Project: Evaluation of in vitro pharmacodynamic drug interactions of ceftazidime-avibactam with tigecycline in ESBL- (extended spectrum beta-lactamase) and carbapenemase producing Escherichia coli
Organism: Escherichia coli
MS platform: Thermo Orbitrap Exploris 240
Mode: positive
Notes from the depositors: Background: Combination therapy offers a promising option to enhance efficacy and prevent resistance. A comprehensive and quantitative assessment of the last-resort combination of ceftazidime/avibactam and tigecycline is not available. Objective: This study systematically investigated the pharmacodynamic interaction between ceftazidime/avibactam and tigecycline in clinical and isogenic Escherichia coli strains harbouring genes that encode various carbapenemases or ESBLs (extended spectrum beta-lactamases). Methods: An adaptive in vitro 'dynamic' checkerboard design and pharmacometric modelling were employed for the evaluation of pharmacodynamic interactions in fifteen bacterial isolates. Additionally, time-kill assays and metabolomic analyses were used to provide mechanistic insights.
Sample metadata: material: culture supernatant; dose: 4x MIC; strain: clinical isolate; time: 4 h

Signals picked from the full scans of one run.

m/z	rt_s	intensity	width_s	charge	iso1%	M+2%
282.1787	660	8.5e5	6	-	-	-
228.4172	660	7.4e5	7	-	-	-
243.1701	661	4.8e6	7	1	14	-
519.3858	661	1.4e6	4	1	23	-
65.0496	661	8.1e5	6	-	-	-
299.0999	661	1.5e6	19	-	-	-
416.1773	661	7.7e5	6	-	-	-
515.2706	661	6.9e5	7	-	-	-
177.0868	662	2.6e6	6	1	8	-
376.1711	662	1.7e6	8	1	18	-
456.2086	662	1.1e6	15	-	-	-
246.1811	662	9.9e5	5	-	-	-
361.7007	662	9.1e5	9	-	-	-
362.2023	662	7.0e5	6	-	-	-
748.3721	662	6.2e5	7	-	-	-
546.2400	662	5.4e5	7	-	-	-
528.3134	663	6.0e6	6	1	28	-
488.3075	663	1.8e6	6	1	21	-
442.2292	663	7.5e5	6	1	23	-
201.1232	663	5.4e5	19	-	-	-
499.2982	664	4.2e6	7	1	20	4
343.2337	664	2.2e6	32	1	17	-
415.1933	664	1.7e6	6	1	16	-
514.2978	664	9.5e5	9	1	26	-
201.0868	664	7.3e5	6	-	-	-
584.2665	664	6.2e5	12	-	-	-
409.2443	665	5.9e6	8	1	20	3
70.0650	665	4.5e6	11	-	-	-
331.2337	665	4.0e6	9	1	15	-
72.0806	665	3.7e6	10	-	-	-
120.0654	665	3.3e6	13	-	-	-
458.2970	665	2.4e6	6	1	21	-
120.0806	665	1.8e6	198	-	-	-
260.1604	665	1.7e6	7	-	-	-
610.2820	665	1.4e6	30	-	-	-
737.3567	665	1.1e6	6	1	30	-
203.1389	665	8.7e5	30	1	13	-
612.3455	665	8.5e5	9	1	38	17
166.0861	666	6.4e6	14	-	-	-
86.0963	666	6.2e6	50	-	-	-
90.0548	666	3.2e6	20	1	5	-
302.1708	666	3.1e6	9	1	17	-
362.1556	666	1.1e6	6	1	18	-
485.3078	666	9.0e5	8	1	27	-
388.1713	666	6.8e5	7	1	26	-
189.0869	666	6.3e5	6	-	-	-
217.1545	666	6.0e5	53	-	-	-
354.1150	668	2.0e6	7	1	12	11
499.2507	668	1.3e6	7	1	23	-
543.2404	668	8.9e5	11	1	28	-
368.1474	668	6.2e5	9	-	-	-
412.1713	669	5.2e6	6	1	21	3
319.1398	669	4.7e6	10	1	19	-
618.3237	669	2.8e6	13	1	32	6
446.7352	669	2.8e6	12	2	44	-
343.1610	669	1.7e6	17	-	-	-
446.2429	669	1.4e6	11	-	-	-
324.1186	669	1.0e6	8	1	14	-
354.1771	669	9.5e5	8	1	20	-
568.2718	669	7.1e5	18	1	31	-
566.7737	669	5.9e5	16	1	23	-
190.1185	670	2.5e6	7	1	8	-
201.9837	670	8.0e5	6	-	-	-
70.0650	671	4.5e6	10	-	-	-
173.0919	671	7.3e5	7	-	-	-
603.3340	672	2.1e6	15	1	29	-
390.2115	672	1.7e6	10	2	37	-
389.2393	672	1.5e6	7	1	13	-
231.0974	672	5.3e5	15	-	-	-
242.1862	672	2.0e6	10	1	10	-
282.1787	672	6.4e5	7	-	-	-
104.0705	673	2.8e6	8	-	-	-
375.2236	674	3.9e6	7	1	15	-
289.2001	674	3.3e6	8	1	6	-
274.2125	674	2.4e6	9	1	17	-
625.2936	674	7.8e5	10	1	21	-
575.3981	674	7.1e5	6	1	24	-
376.1712	675	3.5e6	7	1	16	-
201.0868	676	4.3e6	6	1	10	-
120.0654	677	3.4e6	4	-	-	-
313.1743	677	2.9e6	9	2	25	-
387.1872	677	1.6e6	12	1	18	-
604.2816	677	1.3e6	8	1	34	-
225.1233	677	1.0e6	10	1	12	-
690.4021	677	9.6e5	7	1	25	11
166.0861	678	5.8e6	13	-	-	-
625.3406	679	5.7e6	9	1	30	6
342.1769	679	3.6e6	8	1	18	-
207.0974	679	2.0e6	7	1	9	-
317.2180	679	1.8e6	10	1	18	-
240.0978	679	8.7e5	6	-	-	-
334.1795	680	2.1e6	8	2	27	-
375.2059	680	1.8e6	12	1	22	-
584.3394	680	1.6e6	8	1	26	-
330.2021	680	9.8e5	6	1	18	-
388.1825	680	7.6e5	13	1	17	-
665.3607	680	7.4e5	7	1	32	84
410.1643	680	6.8e5	6	-	-	-
189.0868	680	5.7e5	8	-	-	-
118.0861	681	4.4e6	18	-	-	-
72.0806	681	3.8e6	19	-	-	-
120.0653	681	2.9e6	4	-	-	-
90.0548	681	2.8e6	9	-	-	-
601.3408	682	1.8e6	7	1	23	-
746.3818	682	1.4e6	8	1	39	-
375.2348	682	1.1e6	8	1	18	-
472.2034	682	6.6e5	10	-	-	-
255.1338	682	6.5e5	8	-	-	-
641.3760	683	1.1e6	13	-	-	-
120.0654	684	2.9e6	7	-	-	-
558.3238	684	2.9e6	7	1	25	5
486.2918	684	1.9e6	8	1	23	-
218.1134	684	1.7e6	6	1	9	-
440.2374	684	1.1e6	16	2	42	-
321.1919	684	9.3e5	15	2	32	-
451.2295	684	5.8e5	10	1	20	-
241.0793	685	1.5e6	7	-	-	-
320.1450	685	6.3e5	8	1	26	-
354.1149	686	6.3e5	7	-	-	-
156.0766	687	8.8e5	11	-	-	-
237.1344	687	6.6e5	9	-	-	-
277.1269	687	6.4e5	11	-	-	-
408.2220	688	8.5e5	7	2	37	-
256.1423	688	6.2e5	8	-	-	-
276.1189	688	5.5e5	6	-	-	-
403.2297	689	4.4e6	8	1	15	3
120.0654	689	2.9e6	15	-	-	-
104.0705	689	2.8e6	43	-	-	-
600.2614	689	6.5e5	7	1	26	-
166.0861	690	6.1e6	13	-	-	-
476.2823	690	5.8e6	7	1	22	4
74.0599	690	1.2e6	14	-	-	-
517.2247	690	8.2e5	10	1	25	-
402.2456	690	7.1e5	13	1	22	-
312.1664	690	6.5e5	12	-	-	-
472.2146	691	1.4e6	6	1	19	-
440.1660	691	9.2e5	6	1	30	-
278.1529	691	8.2e5	11	1	20	-
356.1925	691	7.9e5	15	1	21	-
643.3520	691	6.5e5	7	1	34	-
261.1938	692	2.2e6	8	1	7	-
259.1289	692	6.0e5	8	-	-	-
296.1092	692	5.9e5	8	-	-	-
373.2445	692	5.5e5	10	-	-	-
519.3860	693	1.8e6	9	1	24	-
260.2083	693	7.7e5	17	-	-	-
253.0854	693	7.5e5	9	-	-	-
542.2563	694	2.0e6	11	1	25	-
485.2351	694	1.5e6	15	1	24	-
282.1786	694	1.2e6	11	1	10	-
129.1021	694	8.1e5	18	-	-	-
632.3354	694	7.5e5	7	1	31	-
564.2383	694	6.8e5	10	1	30	-
587.3391	694	5.9e5	6	1	28	-
597.3347	695	4.6e6	8	1	32	7
602.3248	695	1.5e6	7	-	-	-
207.0974	695	1.2e6	7	1	10	-
147.1127	695	9.4e5	19	-	-	-
86.0947	695	6.8e5	14	-	-	-
242.1862	696	4.4e6	14	1	13	-
70.0651	696	3.7e6	6	-	-	-
261.1939	696	2.4e6	6	-	-	-
810.3615	696	2.3e6	10	1	41	12
416.1661	696	6.3e5	8	1	23	-
65.0496	696	6.0e5	14	-	-	-
72.0806	697	3.4e6	6	-	-	-
554.3040	697	1.5e6	7	1	29	-
260.1848	697	1.0e6	12	-	-	-
630.2721	697	8.1e5	9	1	29	-
84.0807	697	7.0e5	15	-	-	-
260.2109	697	6.2e5	13	-	-	-
205.0818	698	2.4e6	6	1	7	-
294.1670	698	1.2e6	12	-	-	-
379.2086	698	8.1e5	10	1	27	-
352.0630	698	7.6e5	7	1	16	-
248.1242	698	6.7e5	9	-	-	-
357.2494	698	1.3e6	15	-	-	-
416.2613	698	5.3e5	9	-	-	-
118.0861	699	4.1e6	13	-	-	-
497.2086	699	1.3e6	6	1	19	-
287.0638	699	5.9e5	6	-	-	-
271.0898	700	4.1e6	7	1	12	-
74.0599	700	1.4e6	97	-	-	-
250.1053	700	1.1e6	6	-	-	-
514.2867	700	7.9e5	7	1	22	-
375.2236	701	4.3e6	6	1	17	-
213.0869	701	7.5e5	7	-	-	-
418.2488	701	5.3e5	8	-	-	-
72.0806	702	3.5e6	14	-	-	-
350.1556	702	1.0e6	6	1	15	-
418.2182	703	3.3e6	9	1	21	-
504.2771	703	2.3e6	8	1	22	-
497.2827	703	2.2e6	6	1	23	-
374.1556	703	1.4e6	8	1	14	-
88.0391	704	3.6e6	3	-	-	-
249.1451	704	3.1e6	6	2	26	-
362.1555	704	1.8e6	14	1	18	-
257.1607	704	1.1e6	6	2	26	-
573.2508	704	8.7e5	10	1	21	-
189.0868	704	8.7e5	7	-	-	-
444.1722	704	8.7e5	7	1	17	-
444.2814	704	7.2e5	6	-	-	-
299.1000	705	7.0e6	8	1	10	-
295.0955	705	6.8e6	6	1	10	5
110.0711	705	3.3e6	3	-	-	-
184.0732	705	2.7e6	10	1	6	-
553.2905	705	1.8e6	9	2	48	-
376.1712	705	1.3e6	6	1	13	-
317.1453	705	1.0e6	7	1	19	-
187.0712	705	8.1e5	7	-	-	-
346.2212	705	6.9e5	7	-	-	-
192.0865	705	6.0e5	10	-	-	-
382.1719	705	5.8e5	12	1	20	-
74.0235	706	4.5e6	3	-	-	-
373.1715	706	9.7e5	6	1	19	-
226.0821	706	7.5e5	19	-	-	-
319.9935	707	1.1e6	7	-	-	-
427.1820	707	8.8e5	16	1	33	-
70.0286	708	1.7e6	6	-	-	-
453.0309	708	1.1e6	6	1	12	-
331.2337	708	1.0e6	9	1	24	-
544.3197	708	6.5e5	7	1	22	-
138.0580	708	5.3e5	6	-	-	-
416.1592	709	2.9e6	6	1	14	-
90.0549	709	2.0e6	6	-	-	-
471.2921	709	9.1e5	11	1	17	-
329.1565	709	5.4e5	6	-	-	-
306.1592	709	6.7e6	5	1	10	4
118.0861	709	3.6e6	3	-	-	-
156.0721	709	1.4e6	6	-	-	-
162.0967	711	6.5e6	7	-	-	-
460.2511	711	6.6e5	6	1	26	-
86.0963	712	5.1e6	4	-	-	-
375.2347	712	1.1e6	13	-	-	-
526.2977	712	8.0e5	8	1	31	-
448.1823	712	6.5e5	11	-	-	-
294.1670	715	3.9e6	12	1	12	-
205.0817	715	3.7e6	6	1	8	-
157.0736	715	2.4e6	8	1	8	-
163.0711	715	1.9e6	6	-	-	-
95.0603	715	6.4e5	13	-	-	-
156.0788	716	5.1e6	4	1	5	7
411.2165	716	4.0e6	19	2	41	-
275.1843	716	2.5e6	7	1	8	-
156.0813	716	2.0e6	4	1	12	18
156.0732	716	1.9e6	6	-	-	-
361.2443	716	1.0e6	8	1	17	-
70.0638	716	8.0e5	10	-	-	-
452.2023	716	7.7e5	6	1	29	-
187.0711	716	6.7e5	6	-	-	-
280.1488	716	5.8e5	7	-	-	-
821.4248	717	7.7e5	10	1	43	-
115.0879	717	6.2e5	13	-	-	-
235.1188	718	4.5e6	10	1	10	-
150.0582	718	3.5e6	7	-	-	-
274.1949	718	1.1e6	10	-	-	-
274.1774	718	1.0e6	9	-	-	-
175.1439	719	2.3e6	6	1	13	-
414.2708	719	8.9e5	11	1	24	-
254.1267	719	8.3e5	9	1	20	-
498.3031	720	6.3e5	8	-	-	-
166.0861	721	6.3e6	19	-	-	-
86.0963	721	6.2e6	14	-	-	-
118.0861	721	4.7e6	16	-	-	-
70.0650	721	4.4e6	25	-	-	-
150.0582	721	3.6e6	6	-	-	-
189.1596	721	6.0e6	6	1	9	-
469.2765	721	8.1e5	9	1	34	-
362.1555	722	4.8e6	6	1	17	-
491.3547	722	4.0e6	5	1	27	-
247.1785	722	3.3e6	6	1	10	-
129.1021	722	2.4e6	6	1	9	-
84.0807	722	1.3e6	8	1	9	-
84.0791	722	1.0e6	6	1	12	-
61.5457	722	7.5e5	6	-	-	-
147.1127	722	7.2e5	21	-	-	-
228.1705	722	7.2e5	11	-	-	-
84.0800	722	6.8e5	6	-	-	-
491.1980	722	6.5e5	6	1	16	-
266.1609	723	7.0e6	12	1	14	12
331.2084	723	1.2e6	9	1	19	-
643.3398	725	1.7e6	9	1	30	-
423.2235	725	1.1e6	7	1	22	-
341.2180	726	1.9e6	15	1	20	-
479.2244	726	8.5e5	13	1	31	-
90.0548	727	2.9e6	16	-	-	-
259.0922	727	1.7e6	9	1	11	-
182.0922	727	1.0e6	7	-	-	-
226.0821	728	4.5e6	6	1	10	-
574.3185	728	5.4e5	9	1	26	-
180.0766	728	5.3e5	7	-	-	-
303.2024	729	5.4e6	7	1	14	-
120.0654	729	2.7e6	4	-	-	-
407.6974	729	5.3e5	9	2	41	-
150.0582	730	3.3e6	9	-	-	-
136.5893	730	6.0e5	6	-	-	-
314.1821	731	5.7e5	12	-	-	-
316.1864	731	5.7e5	9	1	16	-
558.2513	732	7.7e5	6	1	26	-
586.3185	732	5.9e5	8	1	33	-
424.1825	733	7.1e5	11	1	22	-
528.2883	733	6.2e5	7	1	18	-
317.2180	733	4.0e6	7	1	19	-
328.1851	733	1.0e6	6	2	22	-
449.1875	733	8.7e5	6	-	-	-
166.0861	734	5.6e6	9	-	-	-
118.0861	734	4.6e6	6	-	-	-
436.2079	734	2.9e6	8	2	36	-
373.1715	734	1.4e6	6	1	18	-
333.1918	734	6.0e5	7	1	29	-
120.0654	735	2.7e6	11	-	-	-
446.2606	736	1.3e6	19	1	22	-
148.0603	736	1.0e6	44	-	-	-
274.2472	736	7.8e5	7	1	14	-
217.0818	737	1.9e6	7	1	9	-
68.5472	737	8.5e5	6	-	-	-
234.1084	737	6.3e5	6	-	-	-
257.0745	737	6.1e5	7	-	-	-
275.1843	738	6.5e6	8	1	10	-
547.3667	738	4.0e6	7	1	25	4
400.2300	738	3.7e6	8	1	18	-
72.0794	738	9.8e5	9	-	-	-
296.1687	739	6.6e5	7	-	-	-
86.0963	741	6.2e6	21	-	-	-
322.1870	742	5.4e6	7	1	17	-
193.0817	742	1.3e6	6	-	-	-
404.2025	742	9.1e5	9	-	-	-
561.7798	742	8.4e5	10	-	-	-
407.2285	743	4.4e6	7	1	22	-
695.3404	743	1.8e6	15	2	69	-
421.1860	743	9.5e5	7	1	16	-
170.0922	743	6.7e5	6	-	-	-
442.2403	743	5.4e5	5	1	20	-
156.0765	744	5.8e6	6	-	-	-
365.1849	744	1.1e6	6	1	18	-
343.2086	744	6.4e5	5	-	-	-
267.1337	745	5.6e6	5	1	13	-
166.0860	745	5.4e6	5	-	-	-
306.1292	745	5.6e5	6	-	-	-
332.1449	745	5.6e5	6	-	-	-
345.2241	745	5.4e5	7	-	-	-
460.3125	746	3.3e6	8	1	20	4
767.4030	746	9.9e5	7	1	33	-
542.2563	746	8.3e5	7	-	-	-
382.1718	746	6.9e5	15	-	-	-
384.2057	746	6.1e5	10	2	38	-
362.1554	746	4.1e6	6	1	16	-
176.0552	746	3.5e6	8	1	8	-
241.0818	746	2.1e6	5	1	9	-
497.2587	746	1.7e6	8	2	41	-
88.0391	746	1.2e6	9	-	-	-
299.0846	746	9.8e5	6	-	-	-
553.1981	746	6.7e5	5	-	-	-
525.7692	746	5.9e5	16	1	32	-
118.0861	747	4.9e6	11	-	-	-
226.1548	747	8.6e5	8	1	16	-
267.1581	747	6.6e5	11	-	-	-
429.2452	747	6.3e5	10	-	-	-
72.0806	748	3.9e6	67	1	6	-
150.0581	748	3.3e6	9	-	-	-
161.1283	748	8.2e5	6	-	-	-
70.0650	749	4.4e6	15	-	-	-
431.1881	749	9.7e5	6	1	23	-
556.3195	749	7.4e5	7	-	-	-
175.1187	750	3.5e6	6	1	5	-
294.1808	750	3.4e6	6	1	16	-
90.0548	750	3.0e6	16	-	-	-
278.6634	750	2.7e6	6	2	20	-
227.1137	750	1.9e6	6	1	12	-
137.0910	750	1.7e6	6	-	-	-
133.5840	750	1.0e6	11	-	-	-
246.1712	750	7.9e5	9	-	-	-
420.2217	750	7.6e5	9	2	26	-
415.2187	750	6.6e5	7	-	-	-
70.0638	750	6.0e5	8	-	-	-
449.1875	750	5.9e5	6	1	27	-
432.1722	750	5.9e5	6	-	-	-
378.1504	751	2.2e6	7	1	17	-
273.1686	751	1.7e6	6	-	-	-
191.0661	752	1.5e6	7	-	-	-
84.0806	752	5.9e5	10	-	-	-
129.1021	753	7.1e5	12	-	-	-
373.2269	753	6.5e5	9	-	-	-
195.1232	753	6.0e5	7	-	-	-
490.2504	753	5.4e5	9	1	26	-
247.1785	754	2.1e6	7	-	-	-
72.0794	754	8.2e5	8	-	-	-
403.2296	754	8.0e5	7	1	16	-
217.0817	755	5.7e6	6	1	8	-
228.1705	755	3.2e6	8	1	11	-
235.0923	755	2.7e6	7	-	-	-
517.7721	755	1.7e6	10	2	55	-
348.1398	755	1.1e6	6	1	16	-
246.1743	756	1.1e6	7	-	-	-
562.2775	756	1.1e6	12	2	62	-
303.2023	756	9.0e5	7	1	17	-
360.1399	756	8.7e5	5	-	-	-
70.0650	757	3.8e6	6	-	-	-
404.2024	757	3.3e6	6	1	17	-
90.0548	757	2.9e6	5	-	-	-
